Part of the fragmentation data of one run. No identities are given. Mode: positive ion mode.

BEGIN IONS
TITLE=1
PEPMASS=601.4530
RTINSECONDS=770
55.0563 86
109.0883 61
206.1212 75
279.1644 61
373.3249 84
513.4623 86
519.2767 80
541.4180 100
560.3243 82
571.9423 93
END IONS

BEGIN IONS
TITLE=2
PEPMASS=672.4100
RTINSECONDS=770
89.0621 37
133.0854 37
133.0926 44
175.1021 20
177.1131 36
221.1382 27
293.2190 24
642.4321 100
642.9296 79
643.4222 47
END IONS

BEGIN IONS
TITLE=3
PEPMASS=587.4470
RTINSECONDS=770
164.1472 52
207.2170 62
219.1642 53
391.2839 45
392.2456 86
429.1134 53
454.2652 56
514.3692 45
545.3573 52
547.4299 100
END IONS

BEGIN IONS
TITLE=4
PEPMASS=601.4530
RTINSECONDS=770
123.1239 90
323.2441 78
364.2430 48
375.3154 48
421.2612 62
434.4038 60
441.2376 62
515.4276 52
527.4424 100
584.5156 90
END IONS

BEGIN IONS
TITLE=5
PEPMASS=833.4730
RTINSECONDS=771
101.0677 27
355.0669 100
356.0706 36
356.0841 49
357.0656 32
504.0941 46
604.4297 31
642.9456 63
704.5836 34
787.1534 27
END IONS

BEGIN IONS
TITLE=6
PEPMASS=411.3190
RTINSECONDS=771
106.0060 79
186.0174 70
267.1903 85
303.1990 82
310.0367 70
327.3173 94
351.2324 85
372.2064 73
372.3110 100
394.2622 70
END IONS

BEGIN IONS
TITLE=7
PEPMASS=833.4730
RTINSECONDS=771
115.0788 5
207.0424 7
221.0833 5
355.0740 12
356.0729 8
569.3075 5
577.1176 7
578.1388 7
585.4660 10
833.4752 100
END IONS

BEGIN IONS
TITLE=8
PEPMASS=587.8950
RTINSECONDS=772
133.0905 60
144.0802 98
187.0752 60
377.2201 43
405.3381 49
448.3900 42
477.2648 44
529.4338 100
530.3853 82
569.4592 47
END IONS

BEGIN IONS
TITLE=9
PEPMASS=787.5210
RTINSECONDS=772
475.4063 4
505.3761 4
522.2540 4
553.1624 3
606.9001 7
620.3998 4
621.4089 4
630.4923 3
759.5289 6
787.5197 100
END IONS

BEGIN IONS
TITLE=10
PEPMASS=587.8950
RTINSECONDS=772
89.0638 35
109.1141 100
133.0859 49
263.1293 48
312.9157 42
473.4147 60
481.2602 65
489.4306 57
516.4388 62
554.3674 44
END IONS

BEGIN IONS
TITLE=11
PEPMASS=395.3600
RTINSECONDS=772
81.0690 30
83.0896 13
95.0813 18
107.0904 15
109.1003 100
123.1170 40
137.1436 14
142.9425 18
149.1319 19
165.1630 16
END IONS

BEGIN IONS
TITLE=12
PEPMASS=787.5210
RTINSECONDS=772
133.0864 1
543.4413 2
547.3334 2
588.5705 2
598.3933 4
607.3007 1
628.8894 1
630.4089 1
742.5776 1
787.5250 100
END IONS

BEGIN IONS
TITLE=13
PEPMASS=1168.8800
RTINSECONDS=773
89.0622 36
117.0945 49
314.7564 53
613.8409 46
675.3109 32
1147.8032 48
1151.8528 58
1152.5914 51
1152.8317 100
1153.8359 36
END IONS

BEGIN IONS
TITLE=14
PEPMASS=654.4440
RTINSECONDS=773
133.0797 38
269.0421 65
284.1522 36
325.2172 100
395.1903 40
535.4847 39
554.3682 67
598.4102 67
620.9013 67
621.4175 65
END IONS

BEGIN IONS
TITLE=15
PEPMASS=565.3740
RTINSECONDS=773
89.0562 29
133.0859 100
144.0730 30
166.0920 24
199.0491 23
386.3737 23
441.8054 34
447.2176 36
546.6871 25
565.3676 26
END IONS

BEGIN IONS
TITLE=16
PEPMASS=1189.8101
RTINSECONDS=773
186.9651 58
335.1986 56
650.0100 100
746.1868 65
785.5535 72
891.8679 60
1026.0238 58
1129.7941 56
1130.7893 86
1147.6830 74
END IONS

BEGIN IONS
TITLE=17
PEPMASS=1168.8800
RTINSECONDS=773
177.1157 53
341.3413 100
441.2639 45
486.2917 38
806.5465 45
1025.9879 41
1038.5514 40
1085.1771 38
1120.1698 43
1152.7812 47
END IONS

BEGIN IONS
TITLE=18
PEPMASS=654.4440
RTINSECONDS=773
120.0864 75
198.1883 57
217.0929 62
373.1391 83
574.3090 100
576.4942 98
598.3959 72
608.5693 68
610.0703 70
621.4036 94
END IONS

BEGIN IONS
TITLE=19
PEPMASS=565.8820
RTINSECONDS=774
137.0555 44
308.1342 100
338.2194 46
363.3699 59
377.2357 56
419.2151 46
423.2043 46
424.2161 81
442.8041 75
443.8082 57
END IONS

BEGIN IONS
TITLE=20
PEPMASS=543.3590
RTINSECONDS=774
89.0593 51
100.0948 74
133.0872 100
139.0820 47
158.0900 38
204.1786 28
346.3130 67
409.3566 33
486.3888 30
525.4334 53
END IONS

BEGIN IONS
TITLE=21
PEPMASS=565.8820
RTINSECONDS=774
134.0911 51
144.0725 81
144.0827 73
177.1164 100
241.2063 89
333.2046 82
404.3682 73
421.2457 63
525.8352 59
532.8544 64
END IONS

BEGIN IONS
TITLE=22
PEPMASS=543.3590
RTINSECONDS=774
89.0583 88
133.0862 100
159.1119 53
166.0832 40
221.1482 37
260.9993 44
333.1849 91
421.2487 47
458.3863 37
525.2853 35
END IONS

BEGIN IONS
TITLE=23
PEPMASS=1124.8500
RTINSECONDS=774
133.0819 2
285.2073 2
629.4429 2
781.3341 3
928.6666 3
965.5440 4
1061.1676 2
1107.7864 7
1108.1021 2
1124.8361 100
END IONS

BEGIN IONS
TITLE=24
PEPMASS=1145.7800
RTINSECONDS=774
276.2089 42
367.2030 51
410.4835 64
456.9753 39
558.3315 31
619.3832 36
672.4690 64
1085.7098 36
1086.7417 48
1143.2374 100
END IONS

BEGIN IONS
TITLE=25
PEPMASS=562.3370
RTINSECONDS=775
89.0598 32
133.0894 100
277.2110 36
281.0476 61
500.4415 41
532.3417 51
532.8565 37
533.3522 64
533.3718 31
543.4857 33
END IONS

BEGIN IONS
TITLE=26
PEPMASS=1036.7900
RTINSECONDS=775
131.0739 17
133.0805 13
177.1114 23
177.1203 24
341.3443 16
441.2585 15
521.2346 28
727.7696 14
1019.7499 100
1020.7808 28
END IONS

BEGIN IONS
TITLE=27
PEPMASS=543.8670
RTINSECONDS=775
121.1056 29
133.0849 26
252.2334 19
347.3013 22
378.2221 22
431.2748 21
496.3528 100
510.3326 25
510.8561 26
526.3244 37
END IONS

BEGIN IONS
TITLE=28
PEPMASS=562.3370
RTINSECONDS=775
117.9545 16
177.1199 16
177.1693 27
207.0418 44
491.4242 20
501.4738 20
532.3611 100
532.8536 25
533.3588 48
545.3893 25
END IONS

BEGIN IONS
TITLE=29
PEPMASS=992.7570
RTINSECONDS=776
133.0864 2
221.1388 1
341.3425 2
385.3749 2
398.2639 2
717.8387 2
975.7313 11
976.7095 5
977.7598 1
992.7468 100
END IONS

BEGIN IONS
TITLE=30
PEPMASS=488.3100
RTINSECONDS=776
80.0528 43
83.0849 38
102.0654 53
102.0699 67
195.1345 100
383.1174 35
428.3607 66
448.3505 49
453.4490 38
473.9677 38
END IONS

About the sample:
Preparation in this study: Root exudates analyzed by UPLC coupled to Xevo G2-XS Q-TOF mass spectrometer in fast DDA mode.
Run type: pooled QC
Project: CoverCrop RootExudates LCMS/MS DDA
Tags: cover crops
